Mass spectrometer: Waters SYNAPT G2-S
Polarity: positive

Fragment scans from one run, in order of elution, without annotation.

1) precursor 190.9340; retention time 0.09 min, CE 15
major [above 40% of base peak]: 132.9056 / 117.8877 / 122.9690 / 135.0452 | moderate [10-40%]: 174.1328 / 134.8941 / 101.9436 / 67.9572 / 165.0696 / 135.0777 / 109.8465

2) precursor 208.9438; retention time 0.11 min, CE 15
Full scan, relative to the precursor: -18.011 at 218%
major [above 40% of base peak]: 205.9820 / 146.0581 / 167.9187 / 181.8419 / 132.9029 / 50.0775 / 168.0748 / 164.9027 / 149.1211 / 170.1637 / 190.9351 / 138.1517 / 96.0384 / 134.0772 / 148.9994 / 71.0957 | moderate [10-40%]: 149.1301 / 149.9051 / 87.9913 / 166.9630 / 204.8762 / 139.9970 / 191.9390 / 72.9367 / 151.0333 / 152.9067 / 179.9247 / 190.9471 / 161.0602 / 153.9746 / 138.9652 / 140.9866 / 106.9627 / 114.9580 / 132.9168

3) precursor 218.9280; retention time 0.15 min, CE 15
major [above 40% of base peak]: 132.9688 / 118.9195 / 207.8627 / 71.9531 / 132.9040 | moderate [10-40%]: 159.9555 / 131.9157 / 116.9736 / 179.9481 / 187.0830 / 67.9341 / 133.9106 / 201.0145 / 152.1302

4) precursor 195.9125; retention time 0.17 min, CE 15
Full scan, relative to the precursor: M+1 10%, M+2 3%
major [above 40% of base peak]: 124.9663 / 78.9656 / 118.9200 / 156.9648 / 150.9389 / 99.0059 / 182.1009 / 138.9636 / 183.9089 / 102.0612 | moderate [10-40%]: 186.8022 / 96.9627 / 73.0186 / 130.9087 / 73.0048 / 152.0356 / 186.9576

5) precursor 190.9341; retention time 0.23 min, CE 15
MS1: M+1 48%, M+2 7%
major [above 40% of base peak]: 179.9230 / 162.9169 / 146.0960 / 134.9414 / 152.9041 | moderate [10-40%]: 92.0603 / 146.0105 / 132.9709 / 132.9052 / 175.9213 / 133.9063 / 169.9029

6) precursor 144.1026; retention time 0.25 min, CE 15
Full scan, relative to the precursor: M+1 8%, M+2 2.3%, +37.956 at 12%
major [above 40% of base peak]: 92.0497 / 109.9429 / 144.0995 / 60.9242 / 126.0913 / 84.0812 / 137.0468 / 136.8369 / 73.9440

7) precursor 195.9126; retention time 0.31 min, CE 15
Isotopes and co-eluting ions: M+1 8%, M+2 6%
major [above 40% of base peak]: 138.9619 / 71.9580 / 71.9078 / 156.9601 / 72.9382 | moderate [10-40%]: 118.9243 / 166.1862 / 187.1069 / 58.9507 / 132.9048 / 156.9784 / 167.9231 / 64.9893 / 52.9346 / 148.9617 / 148.8977 / 120.9424 / 147.8645 / 94.1299

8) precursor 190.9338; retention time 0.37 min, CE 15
major [above 40% of base peak]: 131.9633 / 177.1003 / 159.0114 / 107.0507 / 148.0842 / 108.0541

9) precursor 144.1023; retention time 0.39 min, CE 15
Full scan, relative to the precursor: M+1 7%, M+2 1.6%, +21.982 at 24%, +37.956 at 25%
major [above 40% of base peak]: 144.1054 / 65.0659 | moderate [10-40%]: 123.9238 / 129.8666 / 61.9382 / 129.0625 / 125.9846 / 139.8986

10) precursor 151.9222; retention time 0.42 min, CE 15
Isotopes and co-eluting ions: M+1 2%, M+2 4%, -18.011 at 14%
major [above 40% of base peak]: 113.9637 / 121.6966 | moderate [10-40%]: 72.9380 / 106.7314 / 68.5300

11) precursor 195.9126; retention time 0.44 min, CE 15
major [above 40% of base peak]: 175.2156 / 138.9516 / 183.0455 / 128.8996 / 138.9633 / 136.0505 / 157.8282 / 171.8952 / 110.8464 / 186.0430 | moderate [10-40%]: 180.1591 / 126.0546 / 136.9338 / 121.9345 / 118.9221 / 188.1966 / 92.9040 / 131.1136 / 120.9533

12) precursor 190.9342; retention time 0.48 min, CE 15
major [above 40% of base peak]: 56.9433 / 130.9250 / 146.8960 / 150.9127 / 105.9606 / 126.9536 / 118.0298 / 97.9345 / 119.0848 / 150.9066 / 148.9369 / 175.9191 / 180.8683 | moderate [10-40%]: 131.9626 / 132.9044

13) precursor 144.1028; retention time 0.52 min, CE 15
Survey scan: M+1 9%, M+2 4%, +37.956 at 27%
major [above 40% of base peak]: 72.0081 / 122.9268 / 102.0525 / 104.9353 / 117.0725 / 93.9699 / 52.9919 / 106.1072 / 140.0666 / 144.1046 | moderate [10-40%]: 67.8982 / 95.9362 / 133.9691 / 137.9238

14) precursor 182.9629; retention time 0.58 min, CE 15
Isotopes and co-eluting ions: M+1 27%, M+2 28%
major [above 40% of base peak]: 126.9728 / 108.9610 | moderate [10-40%]: 124.9407 / 110.0860 / 98.9773 / 101.9281 / 80.9666 / 93.0610 / 127.9733 / 144.9858 / 51.9329 / 158.0702 / 163.9940 / 82.9670 / 64.9707 / 110.0974 | minor [below 10%]: 99.9811 / 100.9749 / 138.9104 / 96.9482

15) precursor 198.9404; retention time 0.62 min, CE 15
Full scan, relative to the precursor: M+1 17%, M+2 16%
major [above 40% of base peak]: 108.9625 | moderate [10-40%]: 98.9789 / 110.9599 / 82.9841 / 182.9632 / 126.9730 / 109.9641 / 114.9555 / 84.9596 / 138.9743 / 154.9672 / 99.9766 | minor [below 10%]: 176.9883 / 156.9709 / 65.9724 / 138.9595 / 116.9875 / 66.9707 / 111.9602 / 86.0145 / 84.0836 / 183.9632 / 96.9288 / 172.9786 / 176.0728 / 154.9728 / 119.9591 / 110.9546 / 155.9331 / 82.9671 / 109.9687 / 98.0440 / 101.9788 / 139.9756 / 184.0363 / 81.9697

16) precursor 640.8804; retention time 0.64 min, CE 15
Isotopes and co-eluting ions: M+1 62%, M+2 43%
major [above 40% of base peak]: 212.8404 / 594.3172 / 412.9236 / 480.8472 / 92.0359 / 341.1217 / 516.9596 / 390.0242 / 440.8309 / 469.9201 / 394.7943 / 494.2878 / 599.8558 / 530.8589 / 602.0359 / 214.8393 / 84.9133 / 183.1696 / 107.1160 / 369.3422 / 625.4022 / 90.1262 / 447.4283 / 460.8063 / 120.9360 / 207.9720 / 266.0438 / 463.8140 / 179.1816 / 440.8047 / 104.1196 / 214.9161 / 512.8286 / 102.9514 / 192.2478 / 295.9689

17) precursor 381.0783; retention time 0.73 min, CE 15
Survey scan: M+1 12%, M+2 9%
major [above 40% of base peak]: 381.0779 | moderate [10-40%]: 374.7622 / 363.0099 / 288.1221 / 52.9464 / 295.6757 / 309.1346 / 298.1465 / 84.0828 / 142.1297 / 374.8115 / 294.8752 / 322.9836 / 73.9346 / 281.1973 / 306.0033 / 70.9616 / 150.1726 / 111.0054 / 139.1028 / 337.2865 / 208.1201 / 253.1741 / 165.9347 / 124.8361 / 154.1230 / 199.1430 / 209.9031 / 362.7832 / 134.9718 / 182.1683 / 186.1851 / 198.8906 / 356.4264 / 91.0042 / 102.8624

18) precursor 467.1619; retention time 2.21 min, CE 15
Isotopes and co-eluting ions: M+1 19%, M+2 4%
major [above 40% of base peak]: 305.1101 | moderate [10-40%]: 261.1208 / 467.1618 / 306.1142 | minor [below 10%]: 262.1235 / 303.1322

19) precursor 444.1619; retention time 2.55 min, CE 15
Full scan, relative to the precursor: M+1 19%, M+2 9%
major [above 40% of base peak]: 271.0603 | moderate [10-40%]: 272.0614 | minor [below 10%]: 153.0198 / 197.0600 / 271.1440 / 224.1082 / 183.1513 / 215.0702 / 175.1138 / 234.1506 / 70.0657 / 183.0404 / 137.0468 / 271.0007 / 271.1750 / 444.1677 / 111.0419 / 207.0623 / 236.1456 / 201.1234 / 199.1115 / 270.1463

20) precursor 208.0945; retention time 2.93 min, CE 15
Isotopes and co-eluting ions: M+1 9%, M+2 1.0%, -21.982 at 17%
major [above 40% of base peak]: 130.0653 / 129.0691 / 143.0682 / 169.0869 / 133.0985 / 131.0605 / 77.0396 / 148.0728 / 152.0627 / 76.0650 / 107.9893 / 149.0791 / 163.0889 / 191.1494 / 106.0662 / 208.0933 / 109.8640 / 107.0662 / 121.0796 / 52.0105 / 56.9250 / 75.9594 / 150.0903 / 54.0769 / 91.0552 / 80.0567 / 182.1058 / 79.0552 / 163.0386 / 190.0403 / 165.0916 / 53.9128 / 89.0777 / 115.9329 / 142.9190 / 165.0726

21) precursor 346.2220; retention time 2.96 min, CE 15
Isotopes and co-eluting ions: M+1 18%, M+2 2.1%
major [above 40% of base peak]: 169.0989 / 163.0748 / 309.9934 / 135.0777 / 174.0546 / 107.0865 / 118.0651 / 131.0865 / 241.1388 / 105.0705 / 237.0901 / 331.1327 / 260.1027 / 80.0567 / 172.1117 / 154.0726 / 203.1435 / 189.0198 / 128.0627 / 136.0828 / 255.0637 / 127.1137 / 273.1083 / 217.1335 / 282.1142 / 171.1028 / 149.0958 | moderate [10-40%]: 81.0725 / 146.0605 / 189.0906 / 119.0902 / 229.1022 / 79.0548 / 110.9773 / 290.1793 / 66.9846

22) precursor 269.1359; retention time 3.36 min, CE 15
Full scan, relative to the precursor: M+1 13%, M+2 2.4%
major [above 40% of base peak]: 190.1229 | moderate [10-40%]: 160.0758 / 174.0919 / 148.0763 / 146.0606 / 191.1249 | minor [below 10%]: 175.0976 / 133.0526 / 147.0688 / 161.0849 / 130.0652 / 191.1304 / 134.0594 / 141.0717 / 161.0798 / 146.0961 / 169.0655 / 115.0548 / 120.0811 / 175.1021 / 162.1274 / 197.0610 / 149.0797 / 157.0897 / 156.0797 / 128.0647 / 153.0186 / 103.0539 / 158.0946 / 145.1009 / 243.0676 / 215.0722 / 91.0544 / 168.0583 / 106.0654 / 132.0819

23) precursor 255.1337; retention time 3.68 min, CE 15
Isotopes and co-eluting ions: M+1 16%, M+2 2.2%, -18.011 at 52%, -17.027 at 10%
major [above 40% of base peak]: 149.0975 / 131.0184 / 131.0126 / 125.0973 / 93.0336 / 181.0620 / 107.0865 / 121.1030 / 93.0702 / 85.0301 / 135.1176 / 153.0540 / 159.0770 / 83.0515 / 145.1015 / 143.0387 / 184.0615 / 165.0675 / 141.0706 / 151.0795 / 152.0655 | moderate [10-40%]: 184.0549 / 137.0949 / 123.0787 / 107.0483 / 152.1069 / 217.0925 / 163.1069 / 86.9572 / 91.0543 / 111.0417 / 135.0129 / 184.9001 / 191.1160 / 211.0817 / 216.9760

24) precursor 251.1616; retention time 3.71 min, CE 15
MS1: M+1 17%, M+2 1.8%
major [above 40% of base peak]: 149.0961 / 251.1614 / 153.0702 / 209.0468 / 116.0627 / 131.0866 / 128.0623 / 193.0663 / 103.0562 / 141.0741 / 70.0142 / 169.8175 / 105.0721 / 164.8032 / 93.0707 / 193.0829 / 181.0640 / 82.9897 / 146.0658 / 150.9171 / 107.0823 / 151.0742 / 134.0607 / 163.0421 / 152.1071 / 171.0801 / 185.0600 / 131.0500 / 142.0677 / 228.8031 / 133.1006 / 204.1947 / 180.0786 / 218.9837 | moderate [10-40%]: 77.0390 / 248.1549

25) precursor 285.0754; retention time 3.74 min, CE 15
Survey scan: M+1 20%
major [above 40% of base peak]: 153.0194 / 112.9915 / 227.0593 / 271.0726 / 151.0225 / 270.0549 / 174.0874 / 131.0876 / 210.0503 / 150.9905 / 215.1248 / 285.0742 / 181.0763 / 209.0485 / 209.0953 / 150.0286 / 163.0424 / 147.0140 / 115.0553 / 167.0866 / 242.0548 / 142.9797 | moderate [10-40%]: 91.0554 / 184.0526 / 197.1318 / 146.0631 / 110.9757 / 141.0683 / 155.0457 / 181.0539 / 242.1130 / 129.0641 / 147.0795 / 168.0675 / 186.0860 / 229.0828

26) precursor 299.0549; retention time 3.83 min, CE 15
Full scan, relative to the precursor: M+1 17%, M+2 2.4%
major [above 40% of base peak]: 299.0544 | moderate [10-40%]: 132.0816 / 284.1247 / 135.0798 / 126.0531 / 128.0585 / 207.0717 / 181.0884 / 269.0419 / 216.0560 / 130.0490 / 147.1196 / 167.0770 / 91.0559 / 145.9813 / 107.0500 / 168.0572 / 196.0537 / 229.1314 / 258.0573 / 130.0659 / 242.0852 / 206.0195 / 206.0464 / 133.0673 / 156.8909 / 285.0399 / 237.1052 / 169.0616 / 175.0229 / 141.0678 / 219.1173 / 158.0675 / 93.0745 / 153.1656 / 113.0266

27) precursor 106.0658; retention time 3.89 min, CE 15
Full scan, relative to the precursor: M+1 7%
major [above 40% of base peak]: 77.0390

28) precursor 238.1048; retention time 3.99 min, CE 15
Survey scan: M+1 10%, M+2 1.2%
major [above 40% of base peak]: 85.9231 / 210.8047 / 153.9716 / 113.0508 / 145.1003 / 101.8584 / 135.1013 / 68.0720 / 147.1160 / 152.8573 / 119.0856 / 123.1172 / 224.7760 / 119.8495 / 80.8820 / 77.9772 / 150.9664 / 154.1571 | moderate [10-40%]: 144.8216 / 181.0874 / 77.0390 / 132.0344 / 138.1129 / 135.0835 / 208.9580 / 86.0571 / 126.0581 / 230.8089 / 177.1124 / 137.1312 / 188.9047 / 209.2567 / 149.9095 / 170.1098 / 102.9902 / 62.0332

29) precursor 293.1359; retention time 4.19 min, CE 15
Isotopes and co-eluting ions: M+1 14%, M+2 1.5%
major [above 40% of base peak]: 293.1345 | minor [below 10%]: 121.0224 / 174.0921 / 248.0192 / 56.9991 / 172.8665 / 289.0129 / 122.8815 / 120.0896 / 193.8242 / 250.1216 / 277.1382 / 170.1641 / 231.0314 / 211.1433 / 85.0757 / 232.0354 / 152.1286 / 199.1646 / 275.1202 / 155.1688 / 194.1726 / 237.0964 / 105.0698 / 180.0665 / 279.1266 / 160.8952 / 179.0832 / 266.0722 / 130.1623 / 202.9857 / 98.9541 / 281.3042 / 147.0874 / 79.1082 / 139.9951

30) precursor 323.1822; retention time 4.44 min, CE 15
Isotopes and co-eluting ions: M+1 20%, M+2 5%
major [above 40% of base peak]: 323.1868 / 134.9894 / 306.1845 / 165.0984 / 91.0576 / 184.1130 / 122.0898 / 281.0182 / 118.0769 / 216.0736 / 117.0710 / 162.0567 / 274.8706 / 212.0989 / 264.1434 / 172.0863 / 221.0961 / 133.0816 / 133.9825 / 140.0515 / 83.9789 / 179.9594 / 241.0537 / 174.0903 / 252.1004 / 259.1509 / 286.0247 | moderate [10-40%]: 94.0735 / 190.0882 / 265.1388 / 304.1534 / 307.1876 / 135.0548 / 107.0843 / 193.0544 / 305.2216

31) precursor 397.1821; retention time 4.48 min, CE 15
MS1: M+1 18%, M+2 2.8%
major [above 40% of base peak]: 397.1819 | minor [below 10%]: 185.0415 / 203.0518

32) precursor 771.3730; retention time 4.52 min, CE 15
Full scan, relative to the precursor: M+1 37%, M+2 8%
major [above 40% of base peak]: 397.1821 | moderate [10-40%]: 398.1844 | minor [below 10%]: 399.1923

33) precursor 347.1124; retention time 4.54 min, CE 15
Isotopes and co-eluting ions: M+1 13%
major [above 40% of base peak]: 271.0595 | moderate [10-40%]: 153.0192 / 347.1165 | minor [below 10%]: 243.0638 / 159.8524 / 178.9463 / 215.0755 / 149.0268 / 108.0270 / 251.0567 / 162.9991 / 199.0222 / 264.1665 / 298.0098 / 202.0486 / 155.0831 / 144.0932 / 193.9629 / 159.0411 / 193.0898 / 199.0152 / 145.0672 / 75.8986 / 92.0644 / 202.1350 / 153.0139 / 65.8812 / 196.0784 / 180.9921 / 229.0475 / 310.1008 / 133.0663 / 228.0230 / 251.0169 / 101.9874 / 114.0453

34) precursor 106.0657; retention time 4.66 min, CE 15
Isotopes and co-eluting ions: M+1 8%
major [above 40% of base peak]: 106.0655

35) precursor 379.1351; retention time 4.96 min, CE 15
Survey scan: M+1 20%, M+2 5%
major [above 40% of base peak]: 379.1347 | moderate [10-40%]: 216.0740 / 185.0406 / 301.0776 / 217.0838 / 374.7497 | minor [below 10%]: 320.6857 / 161.8430 / 219.0683 / 188.0405 / 355.9094 / 358.3305 / 176.1062 / 326.0466 / 293.9680 / 148.0872 / 276.0988 / 292.0162 / 84.8769 / 141.0690 / 191.0762 / 264.0091 / 217.1223 / 168.8652 / 231.0313 / 262.2783 / 55.9302 / 108.0554 / 275.1021 / 347.3604 / 377.1154 / 67.8899 / 285.9833 / 342.4170 / 73.9473 / 164.9337

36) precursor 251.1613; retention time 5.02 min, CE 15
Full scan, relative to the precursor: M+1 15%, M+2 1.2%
major [above 40% of base peak]: 251.1617 / 172.0554 / 187.0716 / 149.1313 | moderate [10-40%]: 233.1544 / 178.0341 / 139.0601 / 175.8087 / 194.1235 / 244.9786 / 151.8317 / 247.9906 / 136.0223 / 149.9127 / 132.9069 / 137.0598 / 159.0420 / 160.0562 / 229.0888 / 249.1189 / 148.9173 / 127.9805 / 137.0233 / 170.0613 / 216.9916 / 233.1222 / 176.0782 / 80.0833 / 117.8755 / 201.0561 / 227.1227 / 73.0215 / 130.8223 / 191.1031 / 119.0843 / 98.0934

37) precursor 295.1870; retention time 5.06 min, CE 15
major [above 40% of base peak]: 295.1894 / 295.1842 | moderate [10-40%]: 84.0817 / 209.1349 / 203.0840 / 252.1824 / 162.0573 / 157.0998 / 255.0935 / 140.0728 / 215.1426 / 131.0857 / 251.2093 / 278.1360 / 80.0515 / 190.0026 / 181.0202 / 156.0936 / 239.1796 / 151.1214 / 112.9906 / 166.0776 / 206.0820 / 207.0023 / 231.1044 / 153.0789 / 180.0872 / 90.9833 / 277.3000 / 164.1058 / 129.0360 / 141.0512 / 151.0007 / 195.1987 / 120.0806 / 152.0422

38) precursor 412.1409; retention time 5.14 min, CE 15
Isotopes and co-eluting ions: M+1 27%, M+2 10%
major [above 40% of base peak]: 173.0841 / 188.1072 | moderate [10-40%]: 189.1100 / 174.0889 | minor [below 10%]: 364.1388 / 350.1228 / 89.0431

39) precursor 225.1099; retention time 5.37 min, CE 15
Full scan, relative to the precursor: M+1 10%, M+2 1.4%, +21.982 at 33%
major [above 40% of base peak]: 185.2338 / 153.8397 / 189.1225 / 69.8969 / 134.9914 / 168.9422 / 144.9573 / 86.0975 / 141.9740 / 197.2310 / 79.0534 / 91.9521 / 149.9103 / 127.0568 / 155.0868 / 216.1259 / 219.0195 / 101.9646 / 97.9700 / 135.9257 / 144.0493 / 101.9743 / 171.9987 / 130.9081 / 212.0225 / 143.0177 / 175.8898 / 156.0948 | moderate [10-40%]: 143.0518 / 151.9883 / 64.0364 / 161.7985 / 182.0824 / 185.8422 / 215.1526 / 143.0877

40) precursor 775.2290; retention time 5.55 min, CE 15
major [above 40% of base peak]: 759.9869 / 516.2789 / 772.5947 / 598.4711 / 84.0816 / 619.8799 / 681.3292 / 129.1041 / 757.3583 / 72.0820 / 686.8621 / 763.7724 / 226.1158 / 679.0980 / 616.0190 / 671.8752 / 739.1400 / 230.1438 / 634.6970 / 731.4198 / 772.7105 / 755.7863 / 698.3248 / 764.1721 / 699.3766 / 613.7706 / 718.8828 / 754.9182 | moderate [10-40%]: 648.3570 / 668.3240 / 726.3511 / 641.3231 / 688.3632 / 748.3207 / 754.8657 / 136.0754
